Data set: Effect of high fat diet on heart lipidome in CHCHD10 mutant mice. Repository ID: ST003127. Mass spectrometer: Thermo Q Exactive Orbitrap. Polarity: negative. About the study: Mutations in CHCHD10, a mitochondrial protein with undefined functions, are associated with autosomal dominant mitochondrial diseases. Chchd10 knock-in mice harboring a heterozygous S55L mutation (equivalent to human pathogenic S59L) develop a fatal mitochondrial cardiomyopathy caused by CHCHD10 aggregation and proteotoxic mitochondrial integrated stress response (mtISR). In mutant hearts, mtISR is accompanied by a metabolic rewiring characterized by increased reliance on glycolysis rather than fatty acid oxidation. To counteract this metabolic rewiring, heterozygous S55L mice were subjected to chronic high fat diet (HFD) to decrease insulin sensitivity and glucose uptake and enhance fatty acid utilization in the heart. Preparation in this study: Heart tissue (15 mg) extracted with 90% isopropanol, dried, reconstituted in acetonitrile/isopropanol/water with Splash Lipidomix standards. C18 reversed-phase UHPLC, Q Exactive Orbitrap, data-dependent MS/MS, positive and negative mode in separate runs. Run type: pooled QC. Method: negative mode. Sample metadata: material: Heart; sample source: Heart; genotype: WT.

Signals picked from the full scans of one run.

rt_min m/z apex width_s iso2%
14.82 907.5338 1.2e5 9 -
14.82 904.5317 1.6e5 10 -
14.82 991.6383 9.6e4 4 -
14.83 817.5351 1.1e5 6 -
14.83 1004.5242 1.1e5 7 -
14.83 831.4983 9.2e4 3 -
14.84 901.5788 8.0e5 11 -
14.84 1048.5043 1.8e5 5 -
14.84 1055.5301 1.4e5 7 -
14.84 782.5328 9.8e4 5 -
14.85 1037.4925 1.2e5 8 -
14.85 971.5229 8.5e4 4 -
14.86 986.5346 6.5e5 14 24
14.86 841.5349 6.3e5 14 -
14.86 850.6284 1.7e5 4 -
14.86 968.5630 1.3e5 10 -
14.86 1000.4892 1.3e5 5 -
14.86 803.5546 1.1e5 5 -
14.87 910.5162 1.2e5 11 -
14.87 982.5234 1.1e5 7 -
14.87 894.5855 1.0e5 6 -
14.87 902.5295 5.2e5 11 -
14.88 1002.5082 1.8e5 8 -
14.89 908.5180 3.2e5 13 -
14.89 965.5405 1.8e5 11 -
14.89 1049.5081 1.3e5 6 -
14.89 212.7683 1.2e5 9 -
14.89 995.5058 1.2e5 12 -
14.90 695.4655 2.6e5 14 -
14.90 1003.5210 2.1e5 8 -
14.90 1038.5005 1.3e5 1 -
14.90 842.5314 4.9e5 12 -
14.90 903.5340 2.1e5 9 -
14.90 970.5178 1.8e5 4 -
14.91 981.5210 2.4e5 10 -
14.91 212.6431 2.4e5 11 -
14.91 936.5398 2.4e5 13 -
14.91 998.4906 1.9e5 11 -
14.91 720.4904 1.4e5 6 -
14.91 790.5380 5.1e5 9 25
14.91 934.5214 4.4e5 12 -
14.91 964.5384 3.7e5 8 -
14.91 921.5566 1.8e5 7 -
14.91 1054.5222 1.4e5 12 -
14.91 944.5100 1.2e5 16 -
14.91 212.8940 1.2e5 6 -
14.93 1066.4783 1.2e5 4 -
14.93 997.4992 1.1e5 3 -
14.94 935.5351 4.9e5 14 -
14.94 980.5178 4.0e5 10 -
14.94 719.4871 3.0e5 18 -
14.94 1004.5239 1.1e5 5 -
14.94 303.2329 1.0e5 9 -
14.95 927.5218 6.1e5 12 20
14.95 1266.9827 2.0e5 60 -
14.95 807.5024 1.2e5 6 -
14.95 976.5053 1.2e5 6 -
14.96 864.5697 1.3e5 11 -
14.96 896.5368 1.3e5 5 -
14.98 830.4953 1.5e5 11 -
15.00 895.5331 1.9e5 9 -
15.00 803.5533 1.0e5 11 -
15.00 204.4010 9.2e4 6 -
15.00 231.0871 8.7e4 3 -
15.01 944.5619 4.6e5 11 -
15.01 893.5662 2.4e5 11 -
15.01 775.5327 1.9e5 9 -
15.01 1013.5568 1.1e5 6 -
15.03 1592.0671 6.3e5 8 52
15.03 817.5354 1.4e5 12 -
15.03 809.5521 9.5e4 16 -
15.04 710.4772 1.7e5 7 -
15.04 837.4907 1.0e5 5 -
15.05 862.5616 5.2e5 9 -
15.05 1595.0763 1.6e5 6 -
15.05 936.4361 1.3e5 6 -
15.05 1544.0574 1.0e5 4 -
15.05 832.5500 1.0e5 17 -
15.06 886.4329 2.6e5 12 -
15.06 808.5495 2.0e5 7 -
15.06 866.5471 1.7e5 13 -
15.06 650.9486 1.0e5 13 -
15.07 870.4694 3.7e5 13 -
15.07 934.4407 1.7e5 11 -
15.07 892.5322 1.6e5 13 -
15.09 379.2682 1.2e5 5 -
15.09 974.4449 1.2e5 5 -
15.10 844.4661 3.8e5 14 -
15.10 923.4868 3.7e5 14 -
15.10 543.4376 3.5e5 9 -
15.10 984.4528 2.0e5 16 -
15.10 887.4341 1.3e5 6 -
15.11 916.4651 5.2e5 13 18
15.11 884.4842 5.2e5 13 -
15.11 1596.0001 3.6e5 10 -
15.11 787.5867 2.0e5 6 -
15.12 527.4515 2.8e5 9 -
15.12 1577.0283 2.7e5 7 -
15.12 516.4178 1.7e5 7 -
15.12 900.4898 1.4e5 8 -
15.12 1475.0581 1.4e5 9 -
15.12 772.5147 1.0e5 9 -
15.13 764.5234 2.3e5 16 -
15.13 906.4662 2.0e5 14 -
15.13 1542.0527 1.5e5 10 95
15.13 985.4566 1.3e5 12 -
15.13 236.1049 1.3e5 9 -
15.13 1166.9906 1.2e5 4 -
15.13 833.5563 8.4e4 9 -
15.14 922.4828 8.4e5 14 -
15.14 766.5794 1.8e5 10 -
15.14 973.4413 1.6e5 10 -
15.14 973.5916 1.6e5 10 -
15.14 759.5016 1.6e5 9 -
15.14 938.4555 1.6e5 13 -
15.14 933.4502 1.2e5 5 -
15.14 924.4894 1.2e5 14 -
15.14 473.2819 9.7e4 5 -
15.14 634.8812 8.6e4 21 -
15.15 526.4472 4.7e5 10 -
15.15 885.4868 2.6e5 13 -
15.15 845.4691 2.1e5 9 -
15.15 1598.0088 1.9e5 7 -
15.15 544.4417 1.5e5 11 -
15.15 812.4849 1.3e5 12 -
15.15 942.5463 1.2e5 8 -
15.15 968.4739 9.1e4 9 -
15.15 931.4333 9.1e4 3 -
15.15 762.5064 9.0e4 8 -
15.16 849.5041 4.4e5 14 -
15.16 868.5317 2.8e5 11 -
15.16 750.5398 1.6e5 9 -
15.16 935.4400 1.1e5 14 -
15.17 939.4716 2.1e5 12 -
15.17 765.5268 1.3e5 10 -
15.17 991.4739 1.1e5 5 -
15.17 932.4394 1.1e5 5 -
15.17 907.4690 1.0e5 3 -
15.17 821.5347 1.6e5 13 -
15.18 832.5131 5.0e5 12 -
15.18 765.5764 3.9e5 13 -
15.19 990.4695 1.8e5 13 -
15.20 795.5176 7.3e5 11 22
15.20 758.4974 3.5e5 11 -
15.20 294.1788 1.0e5 4 -
15.20 723.5206 8.3e4 7 -
15.20 1007.4569 8.3e4 4 -
15.21 912.4537 1.3e5 11 -
15.21 756.4966 1.2e5 5 -
15.21 793.5140 9.8e4 4 -
15.21 847.4677 8.4e4 3 -
15.22 1398.8088 1.3e5 8 -
15.25 804.4800 2.5e5 7 -
15.25 834.5653 1.6e5 9 -
15.25 894.5867 9.0e4 5 -
15.25 249.9775 8.8e4 8 -
15.25 821.4702 8.6e4 7 -
15.26 806.4950 8.6e4 11 -
15.27 900.5758 6.3e5 11 21
15.27 744.4972 1.3e5 8 -
15.28 1568.0666 2.7e5 11 -
15.28 1570.0735 1.5e5 7 -
15.28 782.5338 1.1e5 9 -
15.28 805.4825 9.3e4 6 -
15.28 980.5212 8.9e4 6 -
15.28 968.5620 8.4e4 4 -
15.29 823.5498 2.9e5 12 -
15.30 1030.5232 1.6e5 7 -
15.31 1569.0713 2.4e5 12 -
15.31 912.5381 2.3e5 14 -
15.31 812.5214 1.6e5 6 -
15.31 946.5192 1.4e5 7 -
15.31 870.5862 9.0e4 9 -
15.33 776.5226 1.2e5 8 -
15.33 1013.4920 9.1e4 11 -
15.34 784.5134 5.1e5 13 -
15.34 878.5305 4.6e5 12 -
15.34 910.5200 3.6e5 11 -
15.34 886.5165 1.5e5 6 -
15.34 978.5081 1.5e5 7 -
15.34 1025.5094 1.0e5 3 -
15.35 817.5352 6.8e5 11 37
15.35 962.5347 6.0e5 13 60
15.35 858.5643 5.4e5 11 -
15.35 206.8928 1.0e5 8 -
15.35 972.4919 9.6e4 7 -
15.36 206.6422 2.0e5 10 -
15.36 957.5209 1.9e5 11 -
15.36 974.4916 1.5e5 7 60
15.36 959.5250 1.1e5 6 -
15.36 820.5112 3.4e5 11 -
15.36 767.5411 2.5e5 7 -
15.36 1366.9762 2.4e5 105 -
15.36 1014.5004 1.4e5 9 -
15.36 952.5076 1.1e5 6 -
15.36 822.5333 1.1e5 8 -
15.36 1032.5295 1.0e5 4 -
15.36 206.5198 9.0e4 7 -
15.37 913.5396 2.4e5 12 -
15.37 940.5381 2.4e5 8 43
15.37 1024.5048 2.0e5 10 -
15.37 832.5757 1.4e5 4 -
15.38 879.5335 2.1e5 11 -
15.39 956.5178 3.7e5 13 -
15.39 845.5565 2.8e5 13 -
15.39 979.5222 1.6e5 12 -
15.39 967.6390 1.1e5 6 -
15.39 901.5070 1.0e5 4 -
15.40 831.5715 5.8e5 10 -
15.40 766.5369 4.5e5 11 -
15.40 821.5346 2.0e5 4 -
15.40 958.5216 1.9e5 9 -
15.40 965.5407 1.4e5 4 -
15.40 690.0043 1.2e5 5 -
15.41 911.5358 5.3e5 12 -
15.41 880.5351 1.1e5 2 -
15.41 768.5444 9.0e4 10 -
15.42 812.5467 6.8e5 10 13
15.42 790.5387 3.0e5 18 -
15.42 828.4810 2.0e5 13 -
15.42 898.5563 1.8e5 10 -
15.42 1530.0720 1.5e5 2 -
15.42 1543.0556 8.3e4 5 -
15.43 928.5313 1.9e5 4 -
15.43 927.5294 1.8e5 6 -
15.43 1575.0708 1.3e5 9 -
15.43 774.5057 1.2e5 6 -
15.44 867.5499 1.3e5 3 -
15.45 1528.0665 5.5e5 9 -
15.45 1596.0525 1.2e5 8 -
15.45 312.1717 9.3e4 2 -
15.46 1576.0724 1.3e5 5 -
15.46 1166.9896 9.6e4 9 -
15.49 1533.0163 8.6e4 5 -
15.50 1527.0621 5.5e5 9 -
15.50 845.4270 4.2e5 9 32
15.50 803.4611 2.4e5 11 52
15.50 686.4766 1.7e5 9 -
15.50 1595.0508 1.6e5 7 -
15.50 957.5218 1.3e5 5 -
15.50 893.5665 1.1e5 9 -
15.50 888.4363 8.2e4 6 -
15.51 926.5912 3.4e5 14 31
15.51 843.4786 2.9e5 8 -
15.51 829.4719 2.3e5 11 -
15.51 836.5226 2.3e5 9 -
15.51 897.4516 1.4e5 6 -
15.51 949.4644 1.3e5 7 -
15.52 1492.0104 6.2e5 8 37
15.52 881.4774 4.3e5 10 21
15.52 1513.9925 1.9e5 7 53
15.52 944.5632 1.5e5 9 -
15.52 832.4846 9.8e4 5 -
15.53 830.4808 7.6e5 11 -
15.53 875.4603 2.7e5 10 -
15.53 909.5499 2.3e5 11 -
15.53 886.4311 2.0e5 8 -
15.53 808.5496 1.2e5 11 -
15.53 879.5833 1.1e5 3 -
15.54 943.4462 1.3e5 10 -
15.54 923.3837 1.0e5 5 -
15.54 921.3844 8.5e4 6 -
15.55 1495.0216 1.2e5 6 -
15.55 871.4456 1.0e5 13 -
15.56 231.9313 4.0e5 59 -
15.56 865.4591 1.1e5 10 -
15.56 634.8807 1.0e5 9 -
15.56 720.4667 9.1e4 5 -
15.58 1166.6923 2.0e5 13 -
15.58 910.5568 1.7e5 9 -
15.58 792.5172 1.6e5 8 -
15.58 953.5371 1.6e5 8 -
15.58 1068.6684 1.4e5 9 -
15.58 847.5464 1.2e5 4 -
15.58 1518.0244 9.9e4 6 -
15.58 473.2817 9.2e4 3 -
15.58 944.4520 9.1e4 8 -
15.59 786.4735 1.2e5 9 -
15.60 764.5636 5.5e5 11 -
15.60 831.5456 1.3e5 7 -
15.60 888.5591 1.3e5 8 -
15.60 919.5507 1.1e5 7 -
15.60 225.0398 8.4e4 4 -
15.60 873.5404 5.0e5 12 -
15.60 1165.6894 2.6e5 11 -
15.60 1263.7168 1.6e5 10 -
15.60 907.4933 8.7e4 6 -
15.62 954.5402 9.1e4 5 -
15.62 848.5455 1.4e5 5 -
15.62 249.9775 1.3e5 9 -
15.63 832.5489 2.5e5 11 -
15.64 839.5042 2.9e5 10 -
15.65 939.5252 1.8e5 9 -
15.65 749.4935 1.6e5 7 -
15.65 840.5667 1.4e5 9 -
15.65 1265.7183 9.6e4 10 -
15.66 838.5600 6.7e5 15 -
15.66 833.5543 1.5e5 13 -
15.68 860.5812 2.4e5 11 -
15.68 748.4891 2.3e5 9 -
15.68 297.1524 1.5e5 28 -
15.68 906.5473 9.9e4 7 -
15.68 969.5643 9.7e4 11 -
15.69 1247.7230 5.0e5 11 -
15.69 809.5173 2.4e5 14 -
15.69 785.5170 9.7e4 11 -
15.70 712.4923 6.1e5 13 -
15.70 839.5623 3.8e5 15 -
15.70 339.1995 2.7e5 98 -
15.70 932.9989 1.7e5 3 -
15.70 844.5136 1.7e5 5 -
15.70 880.5097 1.5e5 11 -
15.70 861.4886 1.3e5 12 -
15.70 1315.7106 1.3e5 5 -
15.70 914.4562 9.1e4 9 -
15.71 821.5287 2.4e5 15 -
15.71 837.4935 1.3e5 10 -
15.71 602.4821 1.2e5 11 -
15.71 1550.0139 9.7e4 5 -
15.71 248.9212 9.6e4 11 -
15.72 775.5146 6.1e5 17 -
15.72 939.9934 1.6e5 13 -
15.72 961.4567 8.7e4 4 -
15.73 776.5226 6.7e5 10 -
15.73 931.9959 5.2e5 12 -
15.73 847.4854 4.9e5 10 -
15.73 808.5137 4.7e5 17 -
15.73 832.5030 3.3e5 10 -
15.73 898.5521 2.1e5 12 -
15.73 820.4671 2.0e5 10 -
15.73 915.4701 1.5e5 12 -
15.73 1249.7282 1.4e5 8 -
15.73 762.5794 1.3e5 8 -
15.73 881.5152 1.0e5 9 -
15.73 910.4379 1.0e5 2 -
15.73 346.0552 9.3e4 14 -
15.73 933.5006 8.5e4 5 -
15.73 898.4841 3.8e5 10 20
15.73 838.5190 2.1e5 11 -
15.73 822.5311 1.7e5 11 -
15.74 892.4658 2.3e5 11 -
15.74 843.5078 1.9e5 11 -
15.74 960.4531 1.3e5 6 -
15.75 931.4946 5.2e5 14 -
15.75 860.4828 2.2e5 10 -
15.75 1544.0687 1.4e5 4 -
15.75 822.4656 9.0e4 7 -
15.75 1508.0900 8.4e4 6 -
15.76 752.5355 8.3e5 11 -
15.76 777.5262 3.1e5 11 -
15.76 1526.0214 2.3e5 6 47
15.76 848.4897 2.3e5 9 -
15.76 1517.0530 2.3e5 7 59
15.76 825.5043 2.1e5 10 -
15.76 846.4695 1.9e5 10 -
15.76 791.4996 1.0e5 10 -
15.77 744.4977 5.7e5 16 -
15.77 862.4326 1.4e5 8 -
15.77 1539.0360 1.3e5 8 -
15.77 894.4703 1.2e5 5 -
15.77 866.5908 9.5e4 15 -
15.78 902.5914 8.4e5 10 24
15.78 892.5624 1.2e5 9 -
15.78 1548.0010 9.8e4 6 -
15.79 694.9938 2.0e5 74 -
15.79 379.2679 9.2e4 15 -
15.79 221.1541 9.0e4 6 -
15.79 1509.0920 8.7e4 8 -
15.79 970.5776 8.5e4 5 -
15.80 803.5494 1.1e5 6 -
15.80 821.4702 1.0e5 10 -
15.81 851.5196 9.5e4 10 -
15.82 868.5331 2.2e5 5 -
15.82 795.5581 1.6e5 6 -
15.82 768.5399 1.2e5 4 -
15.82 836.5350 1.1e5 5 -
15.82 1553.0443 1.0e5 3 -
15.83 961.5504 1.9e5 7 -
15.83 820.5498 1.7e5 9 -
15.83 873.4991 1.3e5 9 -
15.83 763.5648 1.2e5 4 -
15.83 924.4992 1.1e5 2 -
15.83 1585.1160 9.8e4 5 -
15.83 732.5613 9.0e4 4 -
15.83 766.5015 8.5e4 3 -
15.84 856.5096 3.9e5 7 27
15.84 870.5560 2.3e5 7 -
15.84 1006.5326 1.1e5 6 -
15.84 864.5763 9.6e4 11 -
15.84 1570.0760 8.5e4 5 -
15.85 893.5662 7.6e5 7 -
15.85 834.5292 6.0e5 9 -
15.85 890.5544 4.4e5 10 -
15.85 866.5467 4.1e5 8 -
15.85 1221.7467 3.7e5 7 27
15.85 1012.5495 2.7e5 5 -
15.85 960.5366 1.6e5 5 -
15.85 928.5460 1.6e5 5 -
15.85 990.5533 8.9e4 4 -
15.86 778.5685 3.2e5 8 -
